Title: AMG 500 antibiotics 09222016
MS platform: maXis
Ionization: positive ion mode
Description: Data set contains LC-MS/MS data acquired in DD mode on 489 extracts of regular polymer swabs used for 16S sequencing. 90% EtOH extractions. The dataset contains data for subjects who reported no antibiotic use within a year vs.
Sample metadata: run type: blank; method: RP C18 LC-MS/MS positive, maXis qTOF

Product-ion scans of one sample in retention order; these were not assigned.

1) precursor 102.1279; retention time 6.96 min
101.0723:13 102.0541:7 102.0805:11 102.1269:100

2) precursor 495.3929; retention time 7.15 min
98.9844:100 116.9950:17 133.0880:3 267.1698:9 453.3321:4 457.3422:12 493.2326:4

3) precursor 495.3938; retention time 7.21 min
87.0447:3 98.9843:100 99.0836:4 99.9150:5 116.9960:10 175.1501:4 187.0403:6 188.0399:3 191.1412:3 267.1776:5 325.2842:3 410.4197:4 436.3622:3 453.3335:9 457.3391:13 475.3765:5 492.4297:3 493.3351:5 493.4789:4

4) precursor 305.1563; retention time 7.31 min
269.2256:5 276.2773:14 303.1384:38 303.3075:13 305.1598:100

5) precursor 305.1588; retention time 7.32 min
95.0829:9 113.0595:6 119.0868:7 138.1411:7 147.1221:9 199.1786:4 240.8836:7 244.1702:7 264.9164:8 303.1392:19 303.2786:7 305.1602:100

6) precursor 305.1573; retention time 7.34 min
93.0743:8 112.0477:5 113.0620:8 135.1203:9 151.1117:6 152.1075:10 210.0893:5 258.1227:7 303.1408:49 305.1579:100

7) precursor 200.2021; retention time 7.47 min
85.1060:12 88.0751:11 89.9415:7 116.1047:8 135.1025:9 155.1059:8 159.9739:6 172.1093:6 174.1005:11 200.1996:100

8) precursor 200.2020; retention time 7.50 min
84.0814:9 156.9830:12 200.2033:100

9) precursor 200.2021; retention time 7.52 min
102.0900:11 114.9760:14 116.0988:4 121.1002:8 127.9805:11 177.9558:8 200.2003:100

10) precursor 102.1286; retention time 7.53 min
101.0724:11 102.0930:17 102.1283:100

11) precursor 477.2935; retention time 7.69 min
83.0881:4 98.9848:100 116.9952:17 119.0716:3 155.0127:4 161.0608:4 167.0716:5 172.0170:4 177.0131:3 209.0242:4 219.1393:4 226.2143:4 235.1998:3 253.0426:12 267.1723:9 309.1064:10 310.1106:4 311.1181:4 365.1696:34 383.1953:3 421.2207:13 431.3502:11 432.3564:7

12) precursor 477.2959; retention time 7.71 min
91.0554:4 98.9844:100 116.9956:7 121.0662:3 137.0631:5 167.0697:8 177.1214:3 193.0859:3 226.2189:4 253.0441:11 282.2758:5 285.1790:4 309.1044:16 327.1165:6 365.1695:32 366.1692:11 376.1954:3 383.1780:8 384.1899:4 421.2333:12 431.3471:6 431.3746:7 432.3492:3 435.3525:4 475.4401:4

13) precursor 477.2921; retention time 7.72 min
98.9843:100 116.9939:12 121.0969:4 147.1167:8 152.0623:4 159.0835:3 165.0517:3 167.0694:8 177.0119:4 226.2197:5 253.0423:15 254.0436:4 309.1046:10 327.1170:5 365.1705:33 366.1692:6 383.1739:8 421.2337:8 431.3564:12 432.3499:3 475.3825:4

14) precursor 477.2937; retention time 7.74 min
93.0720:4 98.9852:100 100.9890:3 116.9967:15 151.0770:3 167.0714:4 253.0420:10 309.1048:12 365.1688:24 366.1706:13 421.2275:7 431.3547:17 432.3515:5 474.2510:3 475.3832:4

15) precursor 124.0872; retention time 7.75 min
79.0545:3 124.0873:100

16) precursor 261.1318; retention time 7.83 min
259.1122:2 261.1321:100

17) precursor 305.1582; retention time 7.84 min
153.9941:12 187.1516:3 205.9428:10 219.1929:4 223.0248:10 303.1421:47 305.1559:100

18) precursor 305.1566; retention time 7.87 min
191.1747:11 199.1697:14 245.0939:14 287.2704:13 303.0959:7 303.1411:47 303.2378:13 305.1588:100

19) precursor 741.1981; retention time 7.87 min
97.0645:15 117.0922:55 146.1144:13 147.0648:15 149.0456:35 167.0567:46 169.0562:17 225.0390:14 233.1741:21 239.0993:26 283.0331:17 285.0102:20 299.0605:100 300.0636:48 301.0614:16 344.9757:28 355.0664:27 359.0272:31 418.9988:23 429.0901:29 430.0960:18 433.0398:12 503.1037:27 504.1071:20 737.6314:20 738.5984:13 738.6362:14 739.5405:12

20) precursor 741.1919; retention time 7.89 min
87.0441:14 91.0570:22 108.0873:11 117.0910:29 149.0456:14 167.0556:34 175.1344:25 223.0549:7 225.0453:25 226.0535:10 227.0290:13 233.1770:13 239.0986:31 240.0939:8 283.2646:7 299.0631:100 300.0644:22 344.9812:13 355.0701:30 359.0313:28 361.0240:12 415.0370:22 416.0490:11 429.0921:22 503.1071:19 504.1103:8 505.1065:7 737.6108:8

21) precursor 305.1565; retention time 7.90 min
93.0703:7 109.0653:4 139.0384:5 171.1276:7 173.0835:11 193.0125:6 199.1727:5 209.0768:7 244.1735:11 293.0420:8 298.8704:5 303.1067:5 303.1453:8 305.1581:100

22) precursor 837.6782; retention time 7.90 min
101.0603:3 115.0751:2 115.1153:1 130.1005:1 143.1092:2 173.1236:2 175.1370:2 209.1254:2 215.1488:1 216.1738:2 225.9337:2 234.1794:1 243.1579:2 245.9320:1 283.2692:1 299.9707:1 311.2990:6 312.3000:5 313.2983:2 451.9572:1 453.3369:2 808.0023:6 833.7554:2 834.7258:1 835.5676:2 835.6459:1 836.0353:13 837.6793:100

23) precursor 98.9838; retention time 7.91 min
98.0683:5 98.9848:100

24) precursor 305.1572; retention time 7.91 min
181.0997:3 231.1572:5 269.2248:5 287.1950:5 287.2374:3 303.1402:13 303.1818:5 305.1584:100

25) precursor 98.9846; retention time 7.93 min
98.9844:100

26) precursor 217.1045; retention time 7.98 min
107.0857:11 144.0580:13 172.0757:11 177.0658:10 217.1056:100

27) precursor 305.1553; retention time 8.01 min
154.0643:7 170.1238:7 172.9542:12 193.1989:11 244.1733:8 303.1407:20 305.1571:100

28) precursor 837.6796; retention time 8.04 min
99.0807:2 108.0864:2 115.0671:1 117.0923:3 174.9781:1 175.1319:5 175.9901:2 177.0006:1 213.1122:1 233.1729:1 244.1677:1 271.2448:1 283.2651:2 291.7218:1 311.2956:5 312.2989:3 313.3035:1 476.4204:1 553.4102:1 554.4146:1 675.9878:1 757.4714:1 808.0060:3 833.7213:1 834.6696:1 835.5668:1 836.0311:4 837.6802:100

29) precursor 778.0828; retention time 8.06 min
86.0976:8 98.9846:13 101.1013:6 102.1237:5 117.0931:29 137.1141:7 175.1341:11 176.1363:6 182.9746:8 234.9673:11 235.9785:9 243.9471:11 244.9235:9 269.2470:15 270.2493:9 283.2615:10 297.2744:13 297.9296:9 298.2802:6 317.9438:8 337.9451:5 541.9653:8 561.9783:12 579.9841:9 693.9908:100 694.9908:20 736.0347:43 737.0353:7

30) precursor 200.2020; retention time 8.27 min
79.0534:8 88.0789:10 107.0853:12 146.9593:8 158.9540:7 159.9562:8 165.0871:8 200.2041:100

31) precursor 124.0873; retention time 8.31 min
83.0657:5 124.0867:100

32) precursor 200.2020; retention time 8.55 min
136.0877:29 140.1100:18 146.9605:15 200.2016:100

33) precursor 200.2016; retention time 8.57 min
88.0744:14 102.0929:20 103.0926:11 107.9507:14 128.9496:10 155.9731:10 163.1473:5 200.2020:100

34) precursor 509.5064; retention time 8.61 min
189.0926:8 190.0942:3 226.2202:8 243.2381:4 253.2167:3 253.2636:28 254.2485:100 255.2506:15 256.2574:3 271.2765:47 272.2790:15 281.2973:21 282.2806:99 283.2822:20 284.2856:4 299.3056:46 300.3084:12 309.3237:3 310.3124:7 327.3405:6 507.4671:4 509.5048:75

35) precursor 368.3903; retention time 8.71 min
81.0716:3 85.0670:5 88.0778:12 100.0716:3 102.0925:3 105.0686:4 123.1153:3 133.0874:6 142.0867:3 149.1299:2 155.1096:3 177.1606:3 183.1159:4 185.1235:6 214.2168:5 241.1643:5 247.2411:4 303.0191:3 310.0338:2 366.3741:4 368.3903:100

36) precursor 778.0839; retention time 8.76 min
87.0440:11 99.0802:8 108.0863:15 115.0768:5 117.0905:26 118.0936:6 137.1066:5 174.1180:4 175.1330:20 233.1782:5 243.9428:11 245.9349:9 246.9219:13 291.2195:5 317.9447:6 349.2623:4 365.0710:4 429.9489:9 449.9574:4 497.3519:5 541.9647:7 561.9680:16 581.9821:8 693.9893:100 694.9875:17 736.0258:19 737.0409:9 778.0851:9

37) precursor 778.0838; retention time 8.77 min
89.0624:5 99.0818:6 108.0883:8 115.0760:13 117.0900:19 135.1192:7 149.9500:5 175.1334:20 233.1733:11 241.9476:7 243.9405:17 274.9797:7 297.9263:5 317.9384:10 373.0127:5 407.3042:5 410.9464:6 429.9705:5 449.9673:7 541.9668:7 561.9769:16 693.9880:100 694.9927:15 735.1347:5 736.0417:21 737.0326:7 738.0515:5 778.0897:7

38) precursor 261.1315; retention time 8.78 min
133.0944:8 162.0660:7 205.1098:4 249.9147:11 259.1170:10 261.1322:100

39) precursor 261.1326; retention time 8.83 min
131.0787:10 196.1499:7 261.1334:100

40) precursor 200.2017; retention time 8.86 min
83.0859:12 84.9418:12 109.0991:13 129.0686:14 130.9451:11 132.9541:9 156.0034:8 193.0036:4 200.2017:100

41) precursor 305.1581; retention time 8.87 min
109.0622:12 201.1637:13 269.3271:13 303.1449:31 305.1571:100

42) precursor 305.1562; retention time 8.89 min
131.0629:6 200.1751:6 205.1948:8 303.1053:5 303.1517:16 303.1681:18 303.3052:5 305.1569:100

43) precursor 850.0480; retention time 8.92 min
108.0880:3 115.0784:3 117.0911:11 175.1357:6 175.9857:3 236.9605:3 245.9405:8 246.9204:5 283.2636:46 284.2667:8 311.2944:37 312.2994:7 319.9374:3 543.9471:3 563.9661:6 583.9789:4 655.9739:4 675.9860:8 807.9993:100 809.0020:18

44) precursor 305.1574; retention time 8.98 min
87.0453:11 167.0666:12 194.1241:12 212.2394:18 303.1376:20 305.1542:100

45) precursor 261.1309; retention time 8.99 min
159.0801:12 162.1436:11 261.1325:100

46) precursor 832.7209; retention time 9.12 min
87.0410:7 89.0588:6 98.1270:4 106.0746:4 117.0911:14 137.1093:4 160.1410:4 202.1647:3 203.1296:4 233.1850:4 235.2221:4 254.9818:4 256.2210:4 283.2282:4 283.2638:23 284.2741:9 291.2242:8 309.2810:22 310.2741:7 311.2975:40 312.3039:8 361.3084:4 655.9716:4 675.9793:4 757.6232:4 808.0273:5 819.3719:3 832.7267:100

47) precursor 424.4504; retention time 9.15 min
81.0711:3 83.0844:3 87.0460:3 88.0796:4 93.0721:5 102.0926:4 125.1381:4 133.0861:4 139.1307:3 165.0925:4 176.1491:3 200.2040:17 233.1845:2 240.1492:3 257.2755:4 261.1471:2 275.2498:3 312.3781:3 408.3806:1 420.9121:1 422.6834:1 424.4519:100

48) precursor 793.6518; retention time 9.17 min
87.0376:1 117.0908:3 121.0254:1 149.1359:1 177.1207:1 229.1957:1 230.0654:1 233.1715:1 237.1093:1 283.2634:5 284.2663:10 285.2683:2 291.2861:1 292.2751:1 295.3018:1 311.2964:7 312.2301:1 312.2968:11 313.3048:2 314.3009:2 364.9547:1 520.4497:1 747.7098:1 775.4124:1 778.6053:1 783.2352:1 791.1868:1 793.6547:100

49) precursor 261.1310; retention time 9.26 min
132.0772:6 214.2442:11 259.1240:20 261.1294:100

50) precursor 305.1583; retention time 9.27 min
97.0782:10 244.1717:10 284.0789:7 303.1426:43 305.1558:100

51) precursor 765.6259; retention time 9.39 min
81.0687:2 99.0573:1 101.0680:3 102.1273:12 103.1335:1 119.0835:1 147.1200:1 189.1605:1 190.0965:1 238.1356:1 271.2384:1 284.2665:3 311.2997:1 312.3069:2 380.3372:1 384.2623:1 440.2086:2 495.2696:2 508.4610:1 519.3176:1 532.4130:1 663.4518:3 694.0053:1 762.5125:1 763.5134:1 763.6605:1 764.0811:1 765.6229:100
